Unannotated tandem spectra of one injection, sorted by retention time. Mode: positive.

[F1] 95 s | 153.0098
97.0084 | 100; 141.0161 | 42; 140.9805 | 34; 118.0155 | 31; 123.0073 | 31; 101.0128 | 27; 106.9741 | 21; 110.0188 | 18; 78.9968 | 16; 132.0131 | 13; 88.9857 | 11; 141.9871 | 11; 123.9776 | 10; 79.0196 | 9; 109.0162 | 9; 105.9730 | 7; 104.9959 | 6; 143.9660 | 6; 100.0067 | 5; 138.9616 | 5; 141.0723 | 5; 138.9999 | 5; 122.9701 | 4; 133.0182 | 4

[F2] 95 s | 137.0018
95.0099 | 100; 95.9976 | 50; 77.9877 | 45; 86.9929 | 40; 86.0041 | 34; 104.0168 | 13; 88.0002 | 13; 126.0099 | 7; 91.8890 | 7; 76.9963 | 6; 97.9945 | 6; 78.9871 | 5; 95.0347 | 5; 129.0099 | 5; 120.9652 | 5; 107.9477 | 4; 82.8794 | 4; 74.9343 | 4; 97.0084 | 4; 102.9520 | 4; 117.0067 | 4

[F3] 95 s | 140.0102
97.0069 | 100; 78.9968 | 53; 99.0033 | 43; 124.9646 | 20; 86.9940 | 14; 88.9878 | 11; 87.9887 | 11; 110.0029 | 11; 90.1115 | 11; 121.9878 | 11; 90.9855 | 11; 90.9668 | 10; 79.0198 | 9; 126.9815 | 9; 117.0170 | 9; 78.9507 | 6

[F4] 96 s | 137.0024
95.0094 | 100; 95.9989 | 88; 86.9923 | 66; 104.0119 | 28; 86.0028 | 27; 77.9866 | 23; 78.9917 | 13; 125.0133 | 11; 97.0077 | 8; 105.0137 | 6; 80.0068 | 6; 76.9943 | 5; 107.9897 | 5; 109.0075 | 5; 71.0076 | 5; 99.0056 | 5; 72.9902 | 5; 116.0053 | 5; 74.9737 | 4; 126.0089 | 4; 116.9968 | 4; 123.0624 | 4; 82.9625 | 4; 87.9281 | 3; 70.9556 | 3

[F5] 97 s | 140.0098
97.0082 | 100; 80.9901 | 71; 99.0018 | 42; 78.9924 | 36; 124.9635 | 36; 96.9723 | 25; 125.9721 | 19; 127.9528 | 17; 108.0008 | 17; 117.0227 | 16; 108.9708 | 15; 92.9873 | 14; 123.9736 | 11; 109.9931 | 8

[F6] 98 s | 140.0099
78.9961 | 100; 99.0027 | 83; 80.9921 | 39; 98.9862 | 37; 97.0070 | 37; 124.9674 | 31; 98.0239 | 29; 125.9722 | 28; 122.9712 | 27; 107.0081 | 25; 137.9497 | 21; 110.9830 | 21; 104.9610 | 19; 125.0027 | 18; 108.9873 | 17; 109.0118 | 17; 118.9904 | 15; 126.9615 | 13

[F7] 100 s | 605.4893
170.9581 | 100; 545.4901 | 82; 152.9465 | 46; 545.9947 | 26; 155.9341 | 18; 150.9530 | 17; 188.9688 | 17; 168.9613 | 16; 137.9276 | 16; 546.4893 | 15; 575.5008 | 12; 544.4959 | 10; 536.4907 | 9; 153.9438 | 9; 319.9343 | 9; 489.4845 | 9; 172.9536 | 8; 175.9601 | 7; 575.9912 | 7; 247.9273 | 7; 250.9071 | 7; 565.9583 | 6; 441.9987 | 6; 341.9291 | 6; 259.9400 | 6; 543.9637 | 5; 321.9349 | 5; 566.9953 | 5; 544.9826 | 4; 320.9162 | 4; 190.9684 | 4; 94.0191 | 4; 171.9592 | 4; 232.9162 | 4; 386.8424 | 4; 135.9777 | 4

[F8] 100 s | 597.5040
528.4986 | 100; 507.5007 | 23; 537.4974 | 22; 528.9980 | 20; 451.4852 | 15; 565.9633 | 14; 538.0079 | 13; 519.9961 | 12; 150.9634 | 11; 519.4800 | 10; 498.4970 | 10; 519.5087 | 10; 226.9013 | 10; 136.9749 | 9; 95.0007 | 9; 529.5126 | 8; 520.4899 | 7; 170.9652 | 7; 395.4792 | 7; 472.4982 | 7; 338.9908 | 7; 158.9432 | 6; 173.0063 | 6; 474.9467 | 6; 538.4969 | 6; 545.5059 | 6; 344.8838 | 5; 113.0632 | 5; 170.9430 | 5; 175.9904 | 5; 534.2340 | 5; 579.9509 | 5; 553.7153 | 5; 402.9427 | 5; 322.9255 | 5; 442.9645 | 5

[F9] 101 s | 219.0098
159.0081 | 100; 143.9848 | 40; 125.9745 | 16; 140.9962 | 15; 219.0115 | 12; 99.0046 | 11; 158.9546 | 8; 79.0230 | 7; 143.9264 | 4; 160.9905 | 4; 188.9912 | 3; 161.9951 | 3; 108.9587 | 3; 153.0244 | 3; 156.9990 | 3

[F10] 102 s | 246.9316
159.0074 | 100; 186.9281 | 83; 143.0121 | 69; 187.0045 | 61; 143.9822 | 42; 171.9038 | 39; 153.8938 | 34; 90.9032 | 31; 168.9921 | 30; 168.9173 | 29; 140.9975 | 19; 124.9999 | 18; 189.9155 | 16; 108.9119 | 10; 204.9370 | 9; 126.9241 | 8; 124.0891 | 7; 141.0221 | 6; 166.9987 | 6; 172.9021 | 6; 161.9833 | 6; 171.9786 | 5; 79.0222 | 5; 125.9685 | 4; 114.9835 | 4; 81.0217 | 4; 157.0175 | 4; 118.0713 | 3; 234.9962 | 3; 199.0473 | 3; 171.8617 | 3; 184.0976 | 3; 107.9511 | 3; 191.9166 | 3

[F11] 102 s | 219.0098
159.0075 | 100; 140.9970 | 23; 143.9853 | 22; 125.9739 | 10; 219.0067 | 10; 158.9538 | 9; 97.0075 | 8; 201.0020 | 6; 141.9896 | 6; 143.9299 | 6; 167.0092 | 6; 168.9535 | 5; 122.9851 | 5; 170.9868 | 4; 145.9679 | 3; 127.9500 | 3

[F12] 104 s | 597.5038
528.4985 | 100; 519.4960 | 48; 528.9996 | 44; 565.9582 | 31; 170.9600 | 22; 507.5021 | 21; 154.9865 | 19; 442.4929 | 17; 451.4837 | 17; 507.4656 | 17; 498.4925 | 15; 537.4924 | 13; 136.9758 | 13; 529.5195 | 13; 459.8006 | 12; 545.9791 | 11; 258.9104 | 10; 472.4914 | 10; 320.9195 | 10; 137.9212 | 9; 328.8422 | 9; 453.9370 | 8; 259.9566 | 8; 180.9818 | 8; 446.0378 | 8; 395.4822 | 8; 520.2310 | 7; 525.9512 | 7; 579.1700 | 7; 245.9339 | 7; 186.9907 | 7; 544.7550 | 6; 566.0480 | 6; 247.9261 | 6; 322.9437 | 6; 540.0212 | 6

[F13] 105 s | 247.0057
159.0068 | 100; 187.0019 | 87; 186.9279 | 59; 143.0134 | 47; 171.9041 | 42; 168.9173 | 35; 143.9831 | 34; 125.0010 | 31; 153.8948 | 28; 90.9029 | 26; 140.9975 | 25; 168.9923 | 25; 189.9163 | 22; 108.9133 | 14; 204.9386 | 14; 78.9978 | 7; 99.0028 | 5; 125.9725 | 5; 161.9989 | 5; 188.9209 | 5; 126.9243 | 5; 118.9053 | 5; 169.9879 | 5; 173.9017 | 4; 120.9168 | 4; 95.0107 | 4; 236.9650 | 4; 108.9566 | 4; 124.0693 | 4; 97.0090 | 3; 88.9535 | 3; 112.9901 | 3; 157.0122 | 3; 177.0389 | 3

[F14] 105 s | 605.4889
170.9580 | 100; 545.4914 | 97; 152.9473 | 88; 155.9314 | 39; 321.9301 | 22; 545.9948 | 16; 173.9437 | 14; 546.4897 | 14; 168.9621 | 14; 153.9537 | 13; 565.9666 | 13; 319.9359 | 11; 123.9973 | 10; 188.9642 | 10; 135.9330 | 10; 171.9674 | 9; 154.9395 | 8; 575.4978 | 8; 567.4887 | 8; 299.9275 | 8; 489.4825 | 8; 575.9919 | 7; 436.3806 | 6; 566.9969 | 6; 156.9677 | 6; 250.9802 | 6; 536.6995 | 5; 155.9800 | 5; 191.9634 | 5; 153.0031 | 5; 536.0847 | 5; 536.4517 | 5; 172.9521 | 5; 490.0011 | 5; 266.9467 | 5; 527.9787 | 5

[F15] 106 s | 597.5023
528.4970 | 100; 529.4913 | 18; 442.4919 | 15; 519.4898 | 15; 537.5032 | 14; 451.5017 | 13; 528.9960 | 10; 498.4934 | 9; 545.9612 | 9; 395.4853 | 8; 452.0034 | 7; 238.9559 | 7; 546.4880 | 6; 507.5038 | 6; 545.4843 | 6; 137.9296 | 6; 95.0093 | 6; 275.1106 | 5; 136.9753 | 5; 566.9620 | 5; 432.9421 | 4; 433.4971 | 4; 433.9481 | 4; 477.9727 | 4; 416.4772 | 4; 404.4980 | 4; 501.9742 | 4; 103.9904 | 4; 472.5227 | 4; 320.9125 | 4; 341.9422 | 4; 152.9445 | 3; 460.4464 | 3; 528.4177 | 3; 154.9814 | 3; 185.9436 | 3

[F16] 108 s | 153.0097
97.0069 | 100; 78.9971 | 64; 140.9786 | 45; 123.0087 | 38; 141.0157 | 36; 104.9977 | 29; 109.0116 | 27; 139.0018 | 24; 108.9906 | 20; 110.0192 | 18; 141.9825 | 16; 90.9795 | 15; 106.9749 | 14; 122.9688 | 12; 101.0139 | 11; 127.0040 | 10; 123.9772 | 8; 118.0134 | 8; 111.0195 | 8; 120.9928 | 7; 139.0509 | 7; 74.9301 | 7; 124.9736 | 6; 137.9329 | 6; 100.0060 | 6; 151.0104 | 6; 121.9882 | 5; 143.9639 | 5; 150.9663 | 5; 89.9706 | 4; 100.0751 | 4; 105.9727 | 4; 120.0255 | 4; 92.9968 | 4; 140.9456 | 4; 92.9486 | 4

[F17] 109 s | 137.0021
95.0084 | 100; 86.9938 | 71; 95.9979 | 70; 104.0141 | 59; 77.9871 | 36; 86.0027 | 30; 116.0041 | 26; 78.9899 | 10; 125.0109 | 9; 96.9953 | 7; 76.9984 | 7; 99.0152 | 7; 95.1136 | 6; 109.9504 | 6; 115.0191 | 6; 87.9991 | 5; 88.9893 | 5; 79.0259 | 4; 87.9279 | 4; 105.0023 | 4; 110.8997 | 4; 127.0055 | 4; 108.9631 | 4; 109.9888 | 4; 87.9799 | 4; 100.0818 | 3; 127.9983 | 3; 97.9991 | 3; 99.1175 | 3; 70.9549 | 3

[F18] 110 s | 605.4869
545.4911 | 100; 170.9595 | 87; 152.9479 | 77; 155.9329 | 32; 188.9664 | 26; 545.9890 | 24; 173.9431 | 17; 575.4932 | 15; 172.9543 | 14; 536.4919 | 13; 168.9626 | 13; 137.9253 | 11; 247.9339 | 10; 566.4933 | 10; 546.4814 | 8; 171.9577 | 7; 565.9990 | 7; 412.1173 | 7; 123.9921 | 7; 165.9203 | 7; 340.9230 | 7; 152.9148 | 6; 169.9635 | 6; 250.9199 | 6; 545.7319 | 6; 225.9235 | 6; 74.9420 | 5; 115.0306 | 5; 120.0837 | 5; 543.6650 | 5; 168.9405 | 5; 360.9169 | 5; 320.9208 | 5; 257.9164 | 5; 453.9422 | 5; 275.9323 | 5

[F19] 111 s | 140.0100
97.0073 | 100; 99.0039 | 61; 124.9647 | 21; 117.0125 | 19; 80.9930 | 18; 98.9761 | 12; 99.1280 | 12; 119.0064 | 12; 79.0203 | 12; 110.0119 | 12; 122.9776 | 11; 104.9656 | 11; 118.0155 | 8; 109.0093 | 8; 111.9967 | 8; 120.9874 | 8; 127.9513 | 7; 109.9718 | 6; 124.9980 | 6; 125.9717 | 5; 123.9780 | 3

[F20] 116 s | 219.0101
159.0070 | 100; 143.9817 | 33; 219.0093 | 26; 140.9980 | 23; 125.9725 | 16; 160.0072 | 7; 134.9823 | 6; 158.9561 | 5; 122.9842 | 5; 201.0008 | 5; 116.0065 | 5; 97.0081 | 4; 145.9795 | 4; 78.9966 | 4; 176.9731 | 4; 134.9174 | 3; 119.9249 | 3; 142.9621 | 3; 141.9608 | 3; 146.0902 | 3; 178.9483 | 3

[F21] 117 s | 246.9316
159.0070 | 100; 186.9287 | 88; 143.0125 | 75; 187.0022 | 58; 153.8940 | 57; 143.9836 | 53; 171.9054 | 48; 90.9032 | 38; 168.9188 | 36; 168.9908 | 31; 124.9999 | 30; 108.9136 | 26; 140.9974 | 23; 189.9156 | 20; 204.9428 | 9; 78.9930 | 7; 135.9261 | 6; 171.9795 | 6; 125.9670 | 5; 169.9168 | 5; 106.0112 | 5; 109.9776 | 4; 104.9592 | 4; 154.8963 | 4; 144.9835 | 4; 126.9260 | 4; 120.0450 | 4; 117.0117 | 3; 123.0046 | 3; 72.9364 | 3

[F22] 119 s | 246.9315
159.0071 | 100; 187.0029 | 63; 186.9280 | 62; 171.9045 | 58; 168.9181 | 37; 153.8948 | 33; 143.0119 | 32; 143.9831 | 28; 125.0004 | 18; 140.9977 | 18; 90.9020 | 17; 168.9899 | 16; 189.9131 | 11; 125.9734 | 10; 157.0126 | 9; 99.0038 | 8; 108.9128 | 7; 170.8963 | 6; 126.9287 | 4; 115.0151 | 4; 97.0057 | 4; 204.9409 | 3; 171.9794 | 3; 246.9310 | 3

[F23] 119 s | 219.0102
159.0075 | 100; 143.9841 | 41; 140.9959 | 26; 80.9923 | 11; 200.9973 | 9; 219.0104 | 8; 158.9550 | 8; 143.9294 | 8; 145.9832 | 8; 142.9737 | 6; 141.9886 | 6; 76.0965 | 5; 111.0057 | 5; 157.0129 | 5; 122.9927 | 4; 117.0116 | 4; 110.9849 | 4; 144.9727 | 4; 153.9268 | 3; 97.0064 | 3

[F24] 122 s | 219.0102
159.0079 | 100; 143.9832 | 29; 140.9951 | 10; 143.9329 | 9; 97.0048 | 7; 158.9578 | 6; 91.0526 | 5; 125.9729 | 5; 200.9995 | 5; 204.9447 | 4; 80.9929 | 4; 122.9808 | 3; 152.9535 | 3; 144.9722 | 3; 92.9769 | 3

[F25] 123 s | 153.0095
97.0074 | 100; 110.0206 | 45; 141.0157 | 42; 109.0123 | 31; 123.0074 | 28; 78.9962 | 26; 104.9958 | 25; 140.9797 | 25; 118.0179 | 22; 101.0137 | 22; 108.9865 | 15; 90.9790 | 11; 122.9671 | 10; 141.9874 | 9; 139.0002 | 9; 88.9642 | 9; 92.0124 | 7; 132.0145 | 7; 91.0010 | 7; 111.9701 | 6; 104.9618 | 6; 79.0184 | 6; 143.0023 | 5; 136.0390 | 5; 106.0011 | 4; 146.9141 | 4; 118.9733 | 4; 120.9853 | 4; 115.0169 | 3; 150.9649 | 3; 124.9792 | 3

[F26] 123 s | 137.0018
95.0076 | 100; 95.9992 | 64; 86.9924 | 61; 104.0137 | 33; 86.0043 | 26; 116.0067 | 14; 86.9756 | 12; 77.9872 | 12; 87.9959 | 11; 94.9867 | 8; 125.0126 | 8; 105.0123 | 8; 97.0050 | 6; 108.0088 | 5; 81.0079 | 4; 92.8799 | 3; 103.0026 | 3

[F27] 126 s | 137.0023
86.9931 | 100; 95.9990 | 88; 104.0150 | 77; 95.0085 | 72; 116.0062 | 40; 97.0039 | 29; 86.0043 | 19; 77.9883 | 15; 76.9959 | 14; 116.9966 | 13; 86.9707 | 10; 125.0055 | 9; 87.0575 | 8; 87.9259 | 7; 109.9838 | 7; 134.9684 | 7; 99.0076 | 6; 102.9528 | 6; 118.0159 | 5; 95.0817 | 5; 87.9974 | 5; 120.9630 | 3; 105.9663 | 3

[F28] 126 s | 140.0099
97.0065 | 100; 99.0031 | 50; 80.9910 | 40; 78.9954 | 40; 124.9645 | 39; 92.9913 | 22; 104.9609 | 19; 122.9667 | 16; 127.9540 | 16; 111.0014 | 16; 88.9749 | 15; 125.0003 | 15; 110.0060 | 14; 101.0022 | 14; 106.9556 | 13; 108.9724 | 12; 120.9873 | 12; 122.9872 | 11; 131.9946 | 11; 120.9609 | 10; 109.9747 | 8; 126.9782 | 8

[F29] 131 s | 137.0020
95.0093 | 100; 86.9919 | 64; 95.9980 | 45; 116.0054 | 27; 104.0153 | 22; 86.0030 | 20; 77.9868 | 20; 125.0102 | 14; 97.0031 | 8; 102.9511 | 5; 108.0011 | 5; 94.9247 | 4; 78.0124 | 4; 72.9390 | 4; 76.9973 | 3; 87.9283 | 3; 85.9693 | 3; 116.9957 | 3

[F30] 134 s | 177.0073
95.0091 | 100; 104.0140 | 38; 96.0054 | 29; 86.0028 | 24; 105.0129 | 23; 116.0045 | 19; 126.0102 | 11; 117.0041 | 11; 97.0034 | 11; 125.0112 | 10; 117.9995 | 10; 86.9959 | 9; 147.0067 | 8; 77.9894 | 7; 76.9979 | 6; 146.0083 | 5; 107.0007 | 4; 138.0004 | 4; 88.0003 | 4; 107.9979 | 4; 97.9955 | 3; 118.9945 | 3

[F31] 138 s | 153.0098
97.0075 | 100; 78.9968 | 87; 141.0154 | 62; 123.0085 | 54; 140.9808 | 43; 101.0135 | 32; 108.9882 | 30; 109.0128 | 26; 104.9926 | 26; 115.0226 | 25; 88.9895 | 24; 118.0153 | 16; 74.9295 | 14; 122.9673 | 13; 79.0221 | 11; 69.9420 | 9; 110.0179 | 9; 105.9657 | 9; 127.0005 | 8; 138.9955 | 8; 102.9773 | 8; 140.0035 | 6; 120.9912 | 6; 135.9567 | 6; 143.9673 | 6; 141.9851 | 6; 137.0199 | 6; 121.0673 | 6; 90.9493 | 5; 104.9444 | 5; 143.0248 | 5; 91.0008 | 5; 109.0848 | 5; 136.9746 | 5; 120.9368 | 5; 125.9531 | 4

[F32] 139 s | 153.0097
97.0078 | 100; 140.9793 | 59; 78.9975 | 57; 141.0165 | 33; 104.9949 | 29; 122.9688 | 24; 139.0016 | 24; 110.0173 | 23; 101.0137 | 17; 79.0207 | 16; 141.9885 | 15; 123.0069 | 11; 109.0087 | 9; 88.9889 | 9; 118.0166 | 8; 99.9923 | 8; 120.9874 | 7; 90.9799 | 7; 74.9308 | 7; 105.9582 | 5; 109.0636 | 5; 108.9894 | 5; 84.8860 | 5; 92.0080 | 5; 107.9807 | 5; 106.9768 | 5; 104.9576 | 5; 90.9440 | 5; 150.9597 | 4; 92.9835 | 4; 96.9833 | 4; 117.0008 | 4; 118.9341 | 4; 127.0010 | 4; 124.9840 | 4; 116.9067 | 4

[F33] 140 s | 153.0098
97.0078 | 100; 140.9806 | 28; 141.9878 | 20; 141.0155 | 20; 110.0205 | 19; 101.0130 | 16; 123.0064 | 15; 78.9958 | 15; 90.9794 | 13; 139.0041 | 11; 122.9698 | 11; 104.9975 | 9; 109.0110 | 8; 104.9777 | 8; 106.9779 | 8; 115.0188 | 7; 118.0190 | 7; 90.9444 | 7; 126.9986 | 5; 76.9590 | 5; 132.0093 | 5; 72.9452 | 5; 97.0307 | 4; 124.9830 | 4; 79.0194 | 4; 133.9721 | 4; 104.9585 | 4; 125.0064 | 4; 108.9599 | 4; 128.9985 | 3

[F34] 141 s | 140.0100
99.0041 | 100; 78.9977 | 94; 97.0076 | 77; 124.9660 | 41; 117.0057 | 26; 125.9613 | 24; 118.9963 | 23; 80.9917 | 19; 122.9686 | 13; 86.9942 | 11; 125.0062 | 10; 88.9920 | 9; 122.9881 | 8; 110.9675 | 8; 104.9740 | 7; 95.0207 | 5

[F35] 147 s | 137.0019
95.9984 | 100; 95.0085 | 57; 104.0154 | 51; 86.9927 | 50; 87.9958 | 30; 86.0033 | 29; 116.0054 | 22; 77.9872 | 22; 76.9976 | 19; 97.0040 | 13; 125.0102 | 11; 99.0079 | 9; 97.9921 | 8; 107.9850 | 6; 118.9466 | 5; 77.9714 | 5; 95.0588 | 5; 116.9966 | 5; 69.9797 | 5; 103.9830 | 5; 102.0021 | 4; 81.9950 | 4; 87.9286 | 4; 77.8802 | 4

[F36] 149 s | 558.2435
471.2261 | 100; 145.0500 | 66; 237.0303 | 61; 158.9976 | 59; 271.2044 | 56; 326.1741 | 56; 177.0080 | 52; 116.9846 | 51; 326.6778 | 44; 451.1028 | 42; 161.1339 | 42; 429.2027 | 37; 317.1666 | 37; 85.0267 | 33; 98.9745 | 32; 97.0273 | 31; 489.2940 | 31; 480.7357 | 29; 391.0919 | 29; 151.0371 | 29; 399.2052 | 27; 531.3033 | 27; 510.2372 | 26; 110.9759 | 25; 325.1581 | 25; 308.1642 | 24; 480.2337 | 24; 471.7292 | 23; 507.3031 | 23; 243.0912 | 21; 510.7293 | 20; 127.0404 | 20; 194.9974 | 20; 234.9921 | 19; 71.0503 | 19; 219.0188 | 19

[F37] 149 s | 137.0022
95.0095 | 100; 95.9982 | 92; 86.9927 | 81; 86.0033 | 72; 77.9859 | 51; 116.0062 | 49; 104.0153 | 37; 87.9972 | 23; 87.9281 | 13; 134.9770 | 12; 122.0368 | 12; 118.9933 | 12; 94.0430 | 11; 125.0098 | 11; 86.0449 | 9; 103.9958 | 8; 76.9990 | 7; 102.9552 | 7; 111.0060 | 6; 105.0064 | 6; 116.9967 | 5; 86.0767 | 5; 108.0128 | 5; 126.0106 | 5; 69.9856 | 4; 78.0138 | 4; 96.9738 | 4

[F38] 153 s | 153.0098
97.0076 | 100; 123.0089 | 44; 140.9790 | 29; 109.0136 | 17; 108.9873 | 15; 101.0125 | 14; 114.9927 | 14; 90.9796 | 13; 142.9973 | 13; 78.9960 | 13; 138.9818 | 12; 141.0145 | 12; 141.9893 | 11; 126.9958 | 10; 122.9667 | 10; 150.9622 | 9; 88.9893 | 9; 139.0040 | 9; 123.9796 | 8; 118.0137 | 7; 81.0140 | 7; 108.9588 | 7; 133.9592 | 6; 140.9592 | 6; 76.9593 | 6; 138.9524 | 6; 79.0212 | 6; 104.9933 | 6; 114.0028 | 5; 89.9507 | 5; 74.9274 | 5; 92.9461 | 5; 109.9981 | 5; 132.9641 | 5; 78.9835 | 4; 125.0037 | 4

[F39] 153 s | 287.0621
149.0596 | 100; 134.9785 | 69; 151.0388 | 62; 152.9885 | 62; 215.0244 | 44; 134.0363 | 44; 185.0188 | 41; 233.0517 | 39; 155.0884 | 34; 170.9994 | 32; 88.9355 | 28; 152.0481 | 25; 243.0171 | 25; 161.0252 | 24; 160.9912 | 23; 242.0541 | 22; 196.0472 | 22; 235.0439 | 21; 197.0144 | 20; 202.0161 | 20; 271.0906 | 20; 241.9486 | 20; 189.0094 | 20; 242.0097 | 20; 116.9700 | 19; 260.0165 | 19; 90.0378 | 19; 165.0617 | 19; 224.0506 | 18; 91.0527 | 18; 70.9792 | 18; 241.8331 | 18; 153.9928 | 18; 166.9982 | 18; 105.0425 | 17; 203.0285 | 17

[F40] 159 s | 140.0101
124.9638 | 100; 99.0044 | 83; 97.0084 | 72; 115.0178 | 33; 80.9897 | 33; 88.9943 | 31; 117.0125 | 30; 79.9949 | 29; 136.1054 | 24; 108.9863 | 22; 106.9917 | 21; 119.0129 | 21; 135.9570 | 19; 76.9603 | 17; 104.9579 | 17; 101.9933 | 17; 119.9941 | 16; 78.9962 | 16; 90.9883 | 15; 137.0085 | 15; 81.9805 | 13; 127.9500 | 11; 122.9843 | 11; 79.0197 | 10

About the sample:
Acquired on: Maxis II HD Bruker q-TOF
Run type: standard
Data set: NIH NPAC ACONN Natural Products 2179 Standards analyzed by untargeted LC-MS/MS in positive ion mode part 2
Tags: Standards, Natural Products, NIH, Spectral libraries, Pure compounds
